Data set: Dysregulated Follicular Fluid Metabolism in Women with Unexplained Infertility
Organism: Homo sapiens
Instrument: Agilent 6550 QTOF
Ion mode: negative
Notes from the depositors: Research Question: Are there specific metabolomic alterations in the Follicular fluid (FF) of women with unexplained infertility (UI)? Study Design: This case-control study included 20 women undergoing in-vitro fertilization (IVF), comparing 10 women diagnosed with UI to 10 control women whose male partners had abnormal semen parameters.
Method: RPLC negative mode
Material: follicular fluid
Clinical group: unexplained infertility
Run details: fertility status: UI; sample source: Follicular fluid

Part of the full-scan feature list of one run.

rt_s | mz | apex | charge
37 | 274.985 | 3.6e2 | -
38 | 130.989 | 7.4e2 | -
38 | 216.986 | 6.1e2 | -
38 | 266.795 | 5.0e2 | -
38 | 272.991 | 4.0e2 | -
38 | 261.810 | 4.0e2 | -
38 | 326.987 | 3.7e2 | -
39 | 270.904 | 1.5e3 | -
39 | 196.939 | 5.5e2 | -
39 | 280.935 | 4.9e2 | -
39 | 279.849 | 4.5e2 | -
39 | 304.988 | 3.6e2 | -
39 | 252.988 | 3.5e2 | -
40 | 172.835 | 2.2e3 | -
40 | 255.227 | 1.1e3 | 1
40 | 242.983 | 9.6e2 | -
40 | 178.976 | 8.1e2 | -
40 | 292.981 | 6.0e2 | -
40 | 258.813 | 5.5e2 | -
40 | 228.955 | 4.8e2 | -
40 | 288.873 | 4.6e2 | -
40 | 264.983 | 4.4e2 | -
40 | 214.917 | 4.0e2 | -
41 | 172.953 | 1.1e3 | -
41 | 266.981 | 5.4e2 | -
41 | 202.915 | 5.2e2 | -
41 | 202.958 | 5.0e2 | -
43 | 232.925 | 1.0e3 | -
43 | 302.983 | 6.4e2 | -
43 | 176.854 | 3.7e2 | -
43 | 314.980 | 3.0e2 | -
44 | 272.901 | 6.7e2 | -
44 | 178.988 | 5.9e2 | -
44 | 144.987 | 5.1e2 | -
44 | 190.888 | 4.6e2 | -
44 | 158.949 | 3.8e2 | -
45 | 168.944 | 1.1e3 | -
45 | 236.892 | 5.6e2 | -
45 | 260.926 | 5.5e2 | -
45 | 210.997 | 4.3e2 | -
